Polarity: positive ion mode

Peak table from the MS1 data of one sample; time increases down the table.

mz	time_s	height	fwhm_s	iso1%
779.690	251	2.3e4	2	-
566.350	251	2.3e4	2	-
781.270	251	2.2e4	2	-
557.059	251	2.2e4	2	-
565.930	251	2.2e4	2	-
563.348	251	2.1e4	2	-
653.404	251	5.4e4	3	85
562.353	251	5.3e4	3	-
787.893	251	5.2e4	3	-
660.087	251	5.1e4	3	-
789.085	251	4.9e4	2	43
969.351	251	4.9e4	3	72
568.930	251	4.8e4	3	-
567.936	251	4.7e4	3	-
796.898	251	4.7e4	3	-
568.083	251	4.6e4	2	-
575.640	251	4.5e4	3	-
656.741	251	4.5e4	3	-
980.608	251	4.4e4	3	-
788.884	251	4.4e4	3	41
788.294	251	4.3e4	3	-
980.355	251	4.1e4	3	75
561.644	251	3.9e4	2	-
569.496	251	3.9e4	2	-
574.366	251	3.8e4	2	-
563.206	251	3.8e4	2	-
780.478	251	3.6e4	3	-
568.229	251	3.6e4	3	-
779.880	251	3.3e4	3	-
664.081	251	3.2e4	2	-
789.284	251	3.2e4	2	-
657.087	251	3.2e4	2	-
566.205	251	3.0e4	3	-
569.069	251	3.0e4	2	-
657.736	251	3.0e4	3	59
569.206	251	2.9e4	3	-
981.597	251	2.9e4	3	65
571.792	251	2.8e4	2	-
563.771	251	2.8e4	2	-
798.090	251	2.3e4	3	-
574.085	251	2.2e4	2	-
788.496	251	2.1e4	2	-
565.782	251	2.1e4	2	-
981.108	251	2.0e4	1	-
798.682	251	1.9e4	2	-
796.498	251	1.9e4	2	-
575.071	251	5.3e4	3	-
667.581	251	5.0e4	3	131
668.082	251	4.9e4	3	88
574.225	251	4.4e4	2	-
796.702	251	4.4e4	3	-
575.785	251	4.2e4	3	-
575.216	251	4.1e4	2	-
805.504	251	4.1e4	2	-
666.754	251	4.0e4	2	-
797.888	251	4.0e4	2	-
991.611	251	3.9e4	2	66
797.690	251	3.8e4	2	-
659.415	251	3.8e4	2	-
571.933	251	3.7e4	2	-
667.419	251	3.6e4	2	-
991.362	251	3.5e4	3	80
797.099	251	3.5e4	3	-
568.495	251	3.4e4	3	-
664.251	251	3.3e4	2	-
574.510	251	3.2e4	2	-
788.687	251	2.9e4	2	-
797.495	251	2.8e4	2	-
668.412	251	2.8e4	2	175
572.640	251	2.7e4	2	-
657.570	251	2.7e4	3	-
578.932	251	2.7e4	2	-
567.791	251	2.6e4	2	-
664.736	251	2.5e4	2	73
581.645	251	2.4e4	2	-
787.693	251	2.4e4	2	-
569.781	251	2.4e4	3	-
569.919	251	2.2e4	2	-
578.218	251	2.2e4	2	-
572.785	251	2.1e4	2	-
575.360	251	2.1e4	2	-
572.084	251	2.0e4	2	-
980.102	251	1.9e4	2	-
586.657	251	1.9e4	2	-
991.111	251	1.8e4	2	92
580.368	251	1.5e4	2	-
576.355	251	1.4e4	2	-
681.766	252	5.1e4	3	-
581.220	252	5.1e4	3	-
580.657	252	4.5e4	2	-
805.704	252	4.5e4	3	-
587.797	252	4.3e4	2	-
581.930	252	4.3e4	2	-
581.507	252	4.1e4	2	-
574.792	252	4.0e4	2	-
674.916	252	4.0e4	2	162
805.495	252	3.9e4	3	-
581.080	252	3.6e4	2	-
806.493	252	3.5e4	2	-
580.798	252	3.5e4	3	-
674.760	252	3.4e4	2	-
582.077	252	3.4e4	2	-
580.511	252	3.3e4	3	-
581.789	252	3.3e4	2	-
806.693	252	3.3e4	2	-
805.905	252	3.3e4	2	-
674.096	252	3.0e4	2	-
578.785	252	2.9e4	3	-
806.896	252	2.9e4	2	-
682.099	252	2.9e4	2	-
814.705	252	2.6e4	3	77
575.499	252	2.5e4	2	-
582.216	252	2.5e4	2	-
678.756	252	2.4e4	2	73
671.417	252	2.4e4	2	90
585.218	252	2.3e4	2	-
672.241	252	2.1e4	1	-
578.087	252	2.1e4	1	-
588.790	252	1.9e4	2	-
679.749	252	1.9e4	2	-
797.294	252	1.8e4	2	-
805.299	252	1.8e4	2	-
570.063	252	1.7e4	1	-
584.649	252	1.7e4	1	-
681.598	252	5.4e4	3	67
593.944	252	5.1e4	3	-
587.511	252	5.0e4	3	-
586.803	252	4.7e4	3	-
586.946	252	4.6e4	3	-
689.105	252	4.3e4	3	61
682.755	252	4.0e4	3	76
668.573	252	3.8e4	3	65
814.508	252	3.6e4	2	-
587.092	252	3.3e4	3	-
588.363	252	3.2e4	2	-
593.658	252	3.2e4	2	-
815.501	252	3.1e4	2	45
814.309	252	3.0e4	2	-
588.220	252	3.0e4	2	-
815.301	252	3.0e4	2	-
590.800	252	2.8e4	2	-
587.939	252	2.7e4	2	-
806.298	252	2.6e4	2	-
580.943	252	2.6e4	2	-
588.079	252	2.6e4	2	-
823.111	252	2.5e4	3	-
594.229	252	2.1e4	2	-
683.085	252	2.1e4	2	118
823.517	252	2.0e4	3	-
585.073	252	2.0e4	2	-
815.104	252	2.0e4	2	-
681.427	252	1.9e4	2	-
686.256	252	1.9e4	2	-
584.796	252	1.8e4	2	-
584.939	252	1.8e4	2	-
582.636	252	1.8e4	2	-
584.510	252	1.7e4	1	-
590.946	252	1.7e4	2	-
588.643	252	1.7e4	2	-
587.230	252	1.7e4	2	-
693.765	252	1.3e4	2	-
689.759	252	4.3e4	3	44
600.231	252	4.1e4	3	-
600.091	252	4.0e4	2	-
594.086	252	3.6e4	2	-
696.271	252	3.6e4	2	84
688.935	252	3.5e4	2	96
594.649	252	3.3e4	2	-
600.374	252	3.3e4	2	-
593.234	252	3.2e4	3	-
600.943	252	3.0e4	2	-
823.315	252	2.9e4	2	-
594.510	252	2.9e4	2	-
594.795	252	2.8e4	2	-
832.119	252	2.7e4	2	-
824.305	252	2.7e4	2	-
824.105	252	2.5e4	2	-
592.948	252	2.2e4	2	-
599.811	252	2.2e4	2	-
688.767	252	2.1e4	2	-
832.321	252	2.0e4	2	-
824.504	252	1.9e4	2	-
704.115	252	1.9e4	2	-
696.772	252	1.9e4	3	-
690.424	252	1.8e4	1	149
593.522	252	1.7e4	2	-
696.107	252	1.6e4	2	-
823.913	252	1.6e4	2	-
698.260	252	1.6e4	2	-
597.650	252	1.6e4	3	-
814.108	252	1.6e4	2	-
597.100	252	1.6e4	2	-
594.941	252	1.6e4	2	-
588.930	252	1.5e4	2	-
697.599	252	1.5e4	2	123
603.945	252	1.5e4	2	-
689.433	252	1.4e4	2	-
697.266	253	3.9e4	2	-
696.436	253	3.9e4	2	63
599.524	253	3.7e4	2	-
606.523	253	3.5e4	3	-
605.815	253	3.4e4	2	-
697.098	253	3.3e4	3	84
599.951	253	3.3e4	2	-
703.777	253	3.3e4	2	61
599.669	253	3.2e4	2	-
600.800	253	3.1e4	2	-
599.381	253	3.0e4	2	-
605.958	253	3.0e4	2	-
612.110	253	2.9e4	2	-
703.612	253	2.7e4	2	83
611.960	253	2.7e4	2	-
704.440	253	2.5e4	3	91
607.088	253	2.4e4	2	-
606.806	253	2.3e4	2	-
607.229	253	2.2e4	2	-
831.918	253	2.2e4	2	-
606.948	253	2.1e4	2	-
832.910	253	2.1e4	2	-
711.942	253	2.1e4	2	-
841.917	253	2.1e4	2	-
833.110	253	2.0e4	2	-
612.250	253	2.0e4	2	-
840.722	253	2.0e4	2	-
606.240	253	1.9e4	2	-
841.716	253	1.9e4	2	-
601.083	253	1.9e4	2	-
600.520	253	1.8e4	2	-
710.948	253	1.8e4	2	121
840.925	253	1.8e4	2	-
606.106	253	1.7e4	2	-
841.124	253	1.6e4	2	-
601.647	253	1.5e4	2	-
849.524	253	1.5e4	2	-
613.233	253	1.5e4	2	-
601.224	253	1.4e4	1	-
609.956	253	1.2e4	2	-
708.272	253	1.1e4	1	-
712.603	253	1.1e4	2	-
841.328	253	1.1e4	2	-
612.810	253	3.8e4	3	-
612.668	253	3.6e4	2	-
606.665	253	3.5e4	2	-
606.381	253	3.5e4	2	-
612.961	253	3.1e4	2	-
605.670	253	3.0e4	2	-
619.100	253	2.8e4	3	-
711.772	253	2.5e4	2	-
849.729	253	2.1e4	2	-
612.527	253	2.0e4	2	-
719.278	253	1.8e4	2	-
618.536	253	1.8e4	2	-
849.929	253	1.7e4	2	-
718.284	253	1.6e4	2	103
850.523	253	1.4e4	2	-
710.779	253	1.3e4	1	196
605.526	253	1.3e4	1	-
842.113	253	1.3e4	2	-
859.526	253	1.2e4	2	-
858.734	253	1.2e4	2	-
700.934	253	1.2e4	2	-
604.087	253	1.1e4	2	-
619.526	253	1.0e4	2	-
616.813	253	1.0e4	2	-
618.961	253	2.9e4	3	-
618.819	253	2.3e4	2	-
618.393	253	2.3e4	2	-
624.824	253	2.0e4	2	-
613.518	253	1.9e4	2	-
625.248	253	1.9e4	2	-
624.681	253	1.9e4	2	-
625.387	253	1.9e4	2	-
624.543	253	1.9e4	2	-
619.808	253	1.9e4	2	-
618.250	253	1.9e4	3	-
619.667	253	1.8e4	2	-
613.661	253	1.8e4	2	-
725.790	253	1.6e4	2	-
625.533	253	1.6e4	2	-
726.451	253	1.5e4	2	82
631.823	253	1.4e4	2	-
618.676	253	1.4e4	2	-
625.815	253	1.3e4	2	-
630.830	253	1.3e4	2	-
624.972	253	1.3e4	2	-
725.624	253	1.2e4	2	81
625.955	253	1.2e4	2	-
859.323	253	1.1e4	2	-
612.385	253	1.1e4	1	-
867.337	253	1.0e4	2	86
718.785	253	1.0e4	2	175
610.376	253	1.0e4	2	-
727.446	253	9.9e3	2	-
733.129	253	9.5e3	2	-
859.723	253	9.3e3	2	-
727.279	253	8.4e3	2	-
726.128	253	8.1e3	2	-
868.532	253	8.0e3	2	-
719.611	253	7.9e3	2	-
631.681	254	1.6e4	2	-
630.972	254	1.5e4	2	65
637.828	254	1.5e4	2	50
631.537	254	1.4e4	2	-
625.112	254	1.3e4	2	-
631.117	254	1.3e4	2	-
733.955	254	1.2e4	2	-
626.098	254	1.1e4	2	-
632.388	254	1.0e4	1	-
733.790	254	9.6e3	2	-
867.137	254	9.1e3	1	-
877.136	254	9.0e3	2	-
741.122	254	8.8e3	2	-
732.962	254	8.4e3	2	111
876.142	254	8.4e3	2	-
638.676	254	8.2e3	2	-
637.972	254	1.3e4	2	-
638.112	254	1.0e4	2	-
637.260	254	9.6e3	2	-
644.115	254	9.2e3	2	-
644.400	254	8.5e3	2	-
741.290	254	8.2e3	2	-
643.552	254	8.2e3	2	-
644.258	254	7.2e3	2	-
634.822	254	6.9e3	2	-
644.971	254	6.7e3	2	-
885.940	254	6.4e3	2	-
894.751	254	6.0e3	2	-
748.633	254	6.0e3	2	-
113.964	254	1.2e4	79	-
643.405	254	6.9e3	1	-
902.555	254	6.9e3	1	-
649.838	254	6.4e3	2	-
643.693	254	6.2e3	2	-
649.985	254	5.7e3	2	-
755.966	254	5.7e3	1	-
649.699	254	5.5e3	2	-
643.834	254	4.6e3	2	-
650.405	254	6.7e3	2	-
656.838	254	5.3e3	2	-
656.983	254	4.7e3	2	-
656.697	254	4.3e3	2	-
279.092	255	6.8e3	3	-
307.180	255	6.5e3	3	-
455.290	255	1.1e4	3	28
314.136	256	4.8e3	3	-
279.096	256	6.3e3	2	-
929.036	256	5.8e3	3	-
929.218	256	5.3e3	3	-
479.143	257	2.6e4	3	17
429.242	257	4.0e3	3	-
160.987	258	9.0e3	106	-
290.074	258	8.9e3	4	-
202.218	258	7.4e3	3	-
257.975	258	4.8e3	3	-
398.341	258	5.3e3	3	-
279.092	258	7.0e3	3	22
353.228	259	5.8e3	3	-
199.183	261	1.8e4	3	11
262.236	261	6.0e3	3	-
141.958	262	5.2e3	32	-
558.362	262	2.8e4	3	26
738.438	262	4.1e3	3	49
488.294	262	7.5e3	3	30
412.285	263	2.6e4	3	28
430.294	263	2.1e4	3	24
504.264	263	9.7e3	3	27
252.636	263	9.1e3	3	30
272.933	264	8.6e3	7	-
246.151	264	1.8e4	4	16
163.075	264	4.4e3	3	-
245.138	264	6.9e3	3	-
627.533	264	4.3e3	11	-
257.979	265	5.6e3	23	-
143.997	266	4.5e4	77	-
239.966	268	9.6e3	13	-
272.936	269	8.9e3	9	-
185.022	270	4.8e3	23	-
298.046	271	3.2e4	1	-
198.940	271	1.3e4	106	13
318.879	271	1.1e4	1	-
273.955	271	8.3e3	86	-
231.910	271	7.7e3	4	-
280.098	271	7.1e3	2	-
101.950	271	7.1e3	17	-
272.933	273	9.3e3	10	-
557.222	274	4.3e3	3	-
282.907	274	3.9e3	11	-
231.907	275	5.9e3	2	-
272.936	275	8.6e3	3	-
287.173	276	1.0e4	3	16
231.910	276	6.1e3	3	-
257.975	276	5.2e3	3	-
265.193	276	4.1e3	2	-
239.966	277	1.1e4	10	-
128.019	277	1.3e4	124	-
282.903	277	4.5e3	7	-
367.135	278	8.3e3	3	15
250.177	279	9.3e3	7	14
272.936	280	9.4e3	13	-
290.944	280	5.0e3	106	-
